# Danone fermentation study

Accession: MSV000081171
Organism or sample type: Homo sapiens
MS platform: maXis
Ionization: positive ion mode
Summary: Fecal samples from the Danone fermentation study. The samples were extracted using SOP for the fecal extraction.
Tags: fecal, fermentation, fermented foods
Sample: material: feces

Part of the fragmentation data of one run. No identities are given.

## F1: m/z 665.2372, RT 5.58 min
(337.105, 39) (338.109, 8)
(351.119, 100) (352.122, 15)
(353.129, 5)

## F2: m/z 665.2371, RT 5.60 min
(337.105, 69) (338.111, 18)
(351.120, 100) (352.125, 23)

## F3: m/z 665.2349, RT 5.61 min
(337.104, 74) (338.106, 18)
(351.052, 4) (351.120, 100)
(352.123, 25)

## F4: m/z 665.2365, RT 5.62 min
(337.104, 77) (338.110, 15)
(351.120, 100) (352.126, 22)

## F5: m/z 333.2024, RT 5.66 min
(105.032, 4) (149.059, 100)
(150.062, 7) (331.188, 15)
(333.202, 62)

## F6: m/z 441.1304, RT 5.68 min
(83.047, 4) (117.086, 4)
(121.097, 4) (149.058, 4)
(159.112, 4) (163.054, 5)
(163.104, 4) (169.160, 4)
(171.084, 5) (177.106, 4)
(193.123, 4) (227.126, 5)
(245.079, 5) (278.081, 5)
(294.213, 4) (303.147, 4)
(363.189, 5) (371.170, 5)
(373.115, 4) (378.314, 4)
(379.334, 4) (386.284, 6)
(396.994, 6) (400.290, 4)
(423.274, 9) (423.326, 11)
(439.275, 9) (441.131, 100)

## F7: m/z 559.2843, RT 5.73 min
(89.059, 22) (123.042, 13)
(133.086, 15) (147.081, 13)
(197.130, 13) (227.066, 11)
(227.127, 16) (242.283, 19)
(255.173, 10) (261.108, 12)
(263.151, 11) (313.131, 22)
(328.173, 11) (337.106, 26)
(354.154, 11) (365.159, 14)
(371.244, 12) (385.092, 14)
(390.249, 11) (395.204, 25)
(397.219, 14) (460.358, 12)
(522.349, 15) (525.350, 12)
(541.373, 13) (542.332, 12)
(557.302, 14) (559.282, 100)

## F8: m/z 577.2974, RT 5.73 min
(117.063, 18) (123.044, 9)
(133.068, 9) (187.111, 11)
(195.083, 9) (199.074, 12)
(223.108, 10) (232.086, 9)
(251.121, 9) (261.112, 27)
(267.173, 11) (271.151, 11)
(279.143, 13) (281.158, 9)
(287.177, 11) (337.055, 10)
(337.107, 100) (338.111, 30)
(365.136, 37) (366.143, 24)
(378.311, 9) (383.166, 10)
(557.245, 11) (559.292, 45)
(560.300, 12) (575.313, 11)
(575.340, 19) (575.373, 18)

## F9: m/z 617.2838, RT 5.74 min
(79.053, 8) (101.071, 10)
(133.084, 11) (140.110, 8)
(163.115, 9) (187.039, 12)
(209.133, 8) (230.999, 8)
(237.152, 8) (256.104, 8)
(279.125, 12) (291.229, 11)
(337.103, 27) (337.147, 8)
(351.257, 8) (366.068, 9)
(464.686, 9) (500.747, 9)
(519.308, 8) (557.296, 8)
(561.317, 12) (571.291, 9)
(575.097, 12) (596.370, 10)
(614.348, 11) (615.336, 10)
(615.399, 22) (617.290, 100)

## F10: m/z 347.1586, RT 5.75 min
(95.083, 4) (113.129, 7)
(151.036, 7) (153.085, 5)
(163.125, 4) (165.082, 8)
(170.963, 10) (172.934, 5)
(177.030, 5) (197.981, 5)
(213.035, 6) (219.006, 6)
(233.200, 6) (235.030, 25)
(235.191, 6) (236.035, 4)
(262.118, 5) (265.072, 4)
(269.055, 8) (271.087, 9)
(271.195, 6) (291.018, 5)
(291.097, 29) (298.155, 6)
(325.169, 7) (328.323, 5)
(345.181, 15) (347.162, 100)

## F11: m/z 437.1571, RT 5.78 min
(85.097, 27) (94.033, 11)
(142.948, 11) (157.087, 10)
(166.096, 9) (177.115, 8)
(178.127, 12) (181.065, 9)
(181.127, 8) (187.147, 10)
(190.053, 10) (199.149, 10)
(204.084, 8) (231.030, 9)
(258.077, 8) (280.174, 10)
(299.251, 8) (301.086, 8)
(316.999, 9) (331.049, 12)
(337.108, 16) (338.116, 8)
(361.228, 9) (376.770, 10)
(379.250, 9) (406.221, 8)
(435.002, 9) (437.156, 100)

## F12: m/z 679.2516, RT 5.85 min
(337.103, 100) (338.108, 25)
(365.135, 67) (366.136, 17)

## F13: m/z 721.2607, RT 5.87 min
(163.074, 26) (365.136, 100)
(366.138, 19) (367.137, 5)
(379.116, 40) (380.117, 7)

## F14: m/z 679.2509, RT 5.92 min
(337.104, 62) (338.108, 11)
(365.136, 100) (366.140, 29)

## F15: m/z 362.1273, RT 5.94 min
(105.032, 26) (163.075, 100)
(164.078, 14) (362.128, 17)

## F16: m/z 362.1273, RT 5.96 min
(105.032, 25) (163.074, 100)
(164.078, 13) (362.127, 11)

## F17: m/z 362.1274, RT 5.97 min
(105.032, 23) (163.075, 100)
(164.078, 15) (301.108, 5)
(362.128, 11)

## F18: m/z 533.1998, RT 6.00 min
(105.033, 11) (163.075, 20)
(197.012, 5) (301.110, 5)
(362.128, 100) (363.129, 12)
(399.109, 9) (503.138, 15)
(504.142, 5)

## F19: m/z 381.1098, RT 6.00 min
(95.087, 19) (109.100, 6)
(132.840, 8) (146.027, 6)
(149.137, 9) (159.080, 7)
(161.128, 6) (163.074, 16)
(180.086, 10) (195.075, 7)
(198.198, 12) (220.209, 8)
(227.145, 8) (241.149, 6)
(251.202, 9) (262.267, 12)
(279.178, 8) (281.282, 8)
(293.252, 9) (305.287, 9)
(307.216, 6) (314.261, 9)
(335.137, 10) (379.156, 9)
(379.204, 12) (379.283, 8)
(379.324, 11) (381.115, 100)

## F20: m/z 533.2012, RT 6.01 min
(105.032, 6) (163.075, 12)
(362.128, 100) (363.131, 13)
(399.112, 5) (503.138, 11)

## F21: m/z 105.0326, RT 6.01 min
(77.037, 10) (95.048, 10)
(96.054, 1) (105.033, 100)

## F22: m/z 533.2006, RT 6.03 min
(105.033, 9) (163.075, 15)
(197.011, 5) (301.109, 6)
(362.128, 100) (363.131, 10)
(399.111, 9) (503.138, 12)
(504.143, 5) (521.147, 6)

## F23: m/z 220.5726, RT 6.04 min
(77.037, 9) (95.047, 9)
(105.032, 100) (128.964, 5)
(141.067, 5) (150.984, 8)
(163.077, 50) (177.122, 5)
(179.003, 12) (180.010, 9)
(184.002, 4) (197.011, 28)
(200.057, 6) (209.066, 26)
(212.985, 16) (215.021, 28)
(218.070, 15) (218.931, 5)

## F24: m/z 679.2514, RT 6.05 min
(89.059, 5) (133.084, 7)
(177.112, 5) (337.104, 33)
(338.106, 6) (365.136, 100)
(366.141, 23)

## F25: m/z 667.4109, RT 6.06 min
(80.055, 12) (89.058, 78)
(102.067, 11) (131.069, 14)
(133.085, 32) (147.077, 15)
(165.091, 13) (166.087, 24)
(177.112, 30) (188.100, 14)
(221.141, 22) (232.132, 22)
(247.208, 21) (254.143, 18)
(291.222, 14) (309.177, 14)
(365.136, 47) (366.136, 26)
(367.144, 18) (391.196, 18)
(407.206, 19) (659.748, 12)
(661.399, 16) (661.725, 11)
(662.099, 12) (665.424, 39)
(665.761, 35) (667.412, 100)

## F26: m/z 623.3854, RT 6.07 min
(85.100, 9) (89.058, 17)
(102.067, 4) (121.064, 4)
(133.085, 24) (146.093, 5)
(165.090, 5) (166.090, 6)
(177.112, 15) (188.103, 6)
(199.123, 4) (210.117, 4)
(247.205, 6) (291.232, 5)
(311.205, 5) (365.136, 100)
(366.140, 22) (407.199, 5)
(451.233, 4) (616.053, 6)
(617.710, 5) (618.047, 4)
(621.398, 9) (621.729, 10)
(623.386, 30)

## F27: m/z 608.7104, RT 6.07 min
(85.099, 30) (89.058, 65)
(102.066, 17) (121.064, 17)
(127.150, 17) (133.085, 99)
(144.074, 21) (146.094, 16)
(165.091, 20) (166.087, 18)
(177.112, 49) (188.102, 34)
(199.126, 20) (209.122, 15)
(221.138, 27) (232.131, 18)
(247.208, 36) (309.185, 16)
(311.202, 16) (333.220, 16)
(355.228, 20) (451.233, 37)
(495.255, 20) (601.050, 20)
(602.697, 29) (603.033, 28)
(606.722, 19) (608.709, 100)

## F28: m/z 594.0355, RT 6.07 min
(85.100, 21) (87.042, 21)
(89.058, 69) (121.062, 16)
(124.080, 17) (127.148, 20)
(133.085, 100) (146.093, 14)
(155.100, 13) (166.090, 23)
(177.112, 56) (188.100, 16)
(199.125, 24) (210.115, 20)
(221.137, 26) (232.131, 21)
(247.211, 13) (254.141, 23)
(265.163, 21) (276.156, 16)
(291.227, 18) (301.158, 14)
(407.200, 22) (451.231, 14)
(495.258, 15) (586.370, 18)
(588.355, 14) (594.033, 64)

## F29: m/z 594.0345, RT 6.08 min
(85.100, 37) (89.058, 77)
(121.064, 25) (124.081, 18)
(127.146, 26) (133.085, 100)
(144.076, 21) (146.093, 17)
(165.090, 15) (166.089, 37)
(177.111, 67) (188.103, 32)
(199.125, 32) (210.117, 24)
(221.137, 35) (232.133, 25)
(243.151, 22) (247.206, 34)
(254.145, 24) (289.190, 15)
(291.233, 34) (311.202, 15)
(451.234, 24) (586.707, 15)
(588.022, 20) (588.357, 20)
(592.374, 27) (594.034, 98)

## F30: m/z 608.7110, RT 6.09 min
(85.099, 33) (87.043, 15)
(89.058, 77) (121.064, 19)
(133.085, 96) (134.089, 14)
(166.088, 12) (177.111, 48)
(188.103, 23) (199.122, 12)
(210.117, 14) (221.138, 20)
(232.128, 11) (247.204, 17)
(289.189, 13) (291.234, 28)
(292.236, 12) (311.204, 17)
(317.210, 12) (333.214, 18)
(407.206, 15) (451.233, 22)
(495.257, 15) (601.047, 16)
(602.696, 13) (606.721, 25)
(607.055, 18) (608.706, 100)

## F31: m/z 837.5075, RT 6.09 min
(87.044, 3) (89.057, 10)
(117.089, 2) (131.073, 2)
(133.085, 10) (177.112, 7)
(221.136, 2) (247.205, 4)
(248.208, 3) (265.165, 2)
(271.149, 2) (291.234, 5)
(309.191, 2) (363.178, 2)
(407.205, 2) (451.228, 2)
(495.257, 3) (794.449, 3)
(826.508, 2) (827.010, 3)
(833.478, 2) (833.545, 3)
(834.065, 2) (834.496, 4)
(835.025, 37) (835.426, 2)
(835.527, 32) (837.502, 100)

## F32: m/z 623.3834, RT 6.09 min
(87.042, 13) (89.058, 61)
(102.067, 10) (121.061, 15)
(124.080, 14) (133.084, 57)
(144.076, 19) (165.092, 17)
(166.092, 15) (177.111, 39)
(188.103, 16) (221.137, 19)
(247.204, 13) (254.146, 13)
(291.229, 30) (309.174, 13)
(311.204, 16) (321.234, 16)
(333.218, 11) (355.234, 13)
(365.134, 55) (377.248, 11)
(615.725, 12) (617.384, 11)
(618.044, 13) (621.388, 22)
(621.725, 12) (623.387, 100)

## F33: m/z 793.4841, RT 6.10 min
(87.042, 2) (89.058, 10)
(127.146, 3) (133.085, 17)
(155.098, 2) (166.090, 2)
(177.113, 8) (221.139, 3)
(243.149, 5) (247.206, 3)
(265.166, 4) (291.232, 6)
(292.239, 2) (335.257, 2)
(783.491, 2) (789.519, 3)
(790.016, 3) (790.481, 3)
(790.999, 50) (791.500, 46)
(793.476, 100)

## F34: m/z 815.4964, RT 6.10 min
(89.058, 10) (124.082, 2)
(131.069, 2) (133.085, 10)
(144.076, 2) (166.091, 2)
(175.097, 2) (177.112, 6)
(221.138, 3) (247.203, 5)
(287.150, 2) (287.177, 2)
(291.235, 3) (292.234, 2)
(365.135, 3) (407.203, 2)
(451.230, 2) (471.141, 2)
(495.258, 2) (772.421, 2)
(805.000, 3) (805.503, 2)
(811.540, 3) (812.476, 5)
(813.011, 33) (813.513, 38)
(815.491, 100)

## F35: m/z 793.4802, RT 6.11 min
(89.058, 8) (133.085, 11)
(177.112, 7) (221.138, 4)
(247.205, 5) (265.164, 2)
(291.231, 4) (782.497, 4)
(790.470, 3) (790.998, 51)
(791.502, 46) (793.477, 100)

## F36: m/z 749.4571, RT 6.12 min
(85.100, 3) (87.039, 2)
(89.058, 9) (121.065, 2)
(127.147, 2) (133.085, 14)
(144.077, 2) (147.080, 2)
(155.099, 2) (177.111, 10)
(221.137, 6) (243.154, 3)
(247.205, 5) (265.164, 3)
(291.232, 6) (407.204, 2)
(451.230, 3) (738.457, 2)
(738.963, 2) (746.440, 3)
(746.973, 43) (747.474, 31)
(749.451, 100)

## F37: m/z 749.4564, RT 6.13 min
(87.043, 3) (89.058, 8)
(133.085, 13) (177.112, 9)
(221.139, 4) (243.151, 2)
(247.206, 3) (265.164, 2)
(291.230, 5) (359.296, 4)
(738.457, 5) (738.958, 4)
(746.446, 3) (746.971, 54)
(747.474, 43) (749.449, 100)

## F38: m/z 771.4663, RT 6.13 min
(87.043, 2) (89.059, 8)
(133.084, 10) (177.111, 5)
(221.136, 2) (247.205, 4)
(265.164, 2) (291.232, 3)
(407.204, 2) (451.230, 3)
(760.466, 2) (760.971, 2)
(768.455, 3) (768.984, 46)
(769.488, 37) (771.463, 100)

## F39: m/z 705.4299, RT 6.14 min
(85.099, 2) (87.043, 2)
(89.058, 9) (121.064, 2)
(133.085, 12) (155.099, 3)
(177.112, 7) (199.125, 2)
(221.139, 6) (243.152, 2)
(247.205, 5) (265.167, 3)
(291.230, 5) (359.295, 4)
(365.136, 8) (407.202, 2)
(451.233, 2) (495.257, 2)
(694.434, 6) (694.935, 3)
(695.434, 2) (702.417, 3)
(702.947, 44) (703.448, 30)
(705.424, 100)

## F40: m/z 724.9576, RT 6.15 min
(85.100, 6) (87.043, 4)
(89.058, 28) (121.064, 7)
(124.082, 5) (131.069, 6)
(133.085, 30) (144.076, 7)
(175.095, 4) (177.112, 22)
(199.125, 4) (221.138, 13)
(243.153, 5) (247.204, 12)
(265.165, 7) (291.232, 13)
(335.258, 4) (365.135, 6)
(407.200, 5) (423.193, 4)
(451.224, 6) (495.260, 4)
(713.971, 7) (716.442, 6)
(716.944, 8) (722.485, 27)
(722.981, 19) (724.958, 100)

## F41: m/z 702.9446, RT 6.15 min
(85.100, 5) (87.043, 8)
(89.058, 31) (117.089, 5)
(121.064, 10) (124.080, 5)
(133.084, 43) (144.078, 5)
(165.090, 5) (166.091, 7)
(177.112, 24) (199.124, 6)
(221.139, 11) (243.153, 6)
(247.204, 15) (265.165, 8)
(291.232, 14) (359.293, 9)
(365.134, 10) (407.205, 8)
(451.232, 10) (691.960, 10)
(694.435, 10) (694.936, 8)
(695.432, 5) (700.466, 26)
(700.970, 17) (702.945, 100)

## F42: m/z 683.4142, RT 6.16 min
(85.099, 2) (89.058, 8)
(133.085, 9) (165.090, 2)
(177.112, 8) (199.124, 3)
(221.138, 6) (243.151, 3)
(247.204, 4) (265.164, 4)
(291.234, 5) (672.418, 5)
(672.924, 5) (680.398, 3)
(680.932, 44) (681.435, 33)
(683.409, 100)

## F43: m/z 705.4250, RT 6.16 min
(89.058, 10) (121.064, 2)
(133.085, 10) (166.091, 2)
(177.111, 7) (199.127, 2)
(221.139, 2) (247.206, 4)
(265.164, 2) (291.231, 3)
(359.293, 4) (365.136, 8)
(407.203, 2) (451.228, 2)
(495.255, 2) (694.433, 4)
(694.935, 2) (695.438, 2)
(702.416, 3) (702.945, 41)
(703.447, 28) (705.424, 100)

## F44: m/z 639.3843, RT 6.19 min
(87.043, 2) (89.058, 7)
(121.063, 2) (127.145, 2)
(133.085, 8) (144.077, 2)
(166.093, 2) (177.112, 6)
(199.123, 2) (221.137, 5)
(243.154, 2) (247.204, 3)
(265.165, 2) (291.231, 4)
(333.212, 2) (363.183, 1)
(365.130, 2) (407.201, 2)
(451.232, 1) (463.251, 1)
(565.317, 1) (628.396, 5)
(628.894, 4) (629.404, 1)
(636.374, 5) (636.906, 26)
(637.407, 17) (639.384, 100)

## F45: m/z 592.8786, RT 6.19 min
(85.098, 20) (87.041, 9)
(89.058, 55) (121.064, 13)
(133.086, 60) (147.079, 11)
(155.099, 7) (166.093, 9)
(177.112, 26) (188.103, 11)
(199.126, 13) (221.137, 18)
(232.128, 8) (243.155, 12)
(247.205, 29) (254.143, 11)
(265.162, 8) (291.230, 20)
(407.200, 12) (521.297, 13)
(521.799, 7) (581.889, 8)
(584.370, 25) (584.863, 18)
(585.362, 9) (590.398, 16)
(590.895, 8) (592.881, 100)

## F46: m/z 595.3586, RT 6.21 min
(85.099, 2) (89.058, 6)
(121.061, 2) (124.080, 2)
(127.148, 2) (133.085, 8)
(144.078, 2) (165.091, 2)
(166.088, 2) (177.112, 4)
(188.103, 2) (210.116, 3)
(221.138, 4) (232.129, 2)
(243.154, 3) (247.205, 3)
(254.140, 2) (265.163, 3)
(291.232, 4) (333.213, 2)
(451.231, 3) (521.299, 3)
(584.367, 5) (584.867, 4)
(592.355, 4) (592.880, 18)
(593.381, 14) (595.357, 100)

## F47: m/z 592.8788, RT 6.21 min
(85.098, 12) (87.042, 11)
(89.059, 36) (121.064, 14)
(133.085, 53) (155.098, 16)
(165.090, 12) (177.111, 34)
(188.102, 10) (199.124, 15)
(210.117, 13) (221.140, 21)
(247.202, 16) (254.143, 12)
(265.166, 13) (291.231, 26)
(407.209, 9) (495.260, 9)
(521.294, 16) (521.803, 9)
(581.894, 9) (582.389, 8)
(584.366, 45) (584.867, 28)
(585.376, 9) (590.404, 23)
(590.895, 13) (592.878, 100)

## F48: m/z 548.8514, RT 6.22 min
(85.101, 16) (87.042, 18)
(89.058, 60) (121.063, 42)
(127.143, 12) (133.085, 72)
(144.075, 16) (155.099, 18)
(163.075, 28) (165.091, 22)
(177.111, 45) (210.117, 14)
(221.136, 17) (232.129, 13)
(247.204, 19) (287.150, 13)
(289.191, 13) (291.232, 32)
(337.103, 11) (355.241, 11)
(407.206, 12) (463.255, 12)
(477.270, 24) (477.771, 15)
(540.344, 69) (540.841, 38)
(546.377, 14) (548.851, 100)

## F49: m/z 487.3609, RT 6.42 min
(85.101, 2) (89.057, 1)
(133.087, 3) (147.117, 1)
(217.116, 1) (259.165, 1)
(289.172, 1) (384.736, 1)
(395.231, 1) (423.343, 1)
(485.343, 18) (487.360, 100)

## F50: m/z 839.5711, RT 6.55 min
(89.058, 1) (133.085, 1)
(835.617, 4) (836.622, 3)
(837.605, 1) (839.571, 100)

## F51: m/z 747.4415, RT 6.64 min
(389.169, 7) (445.232, 100)
(446.236, 23)
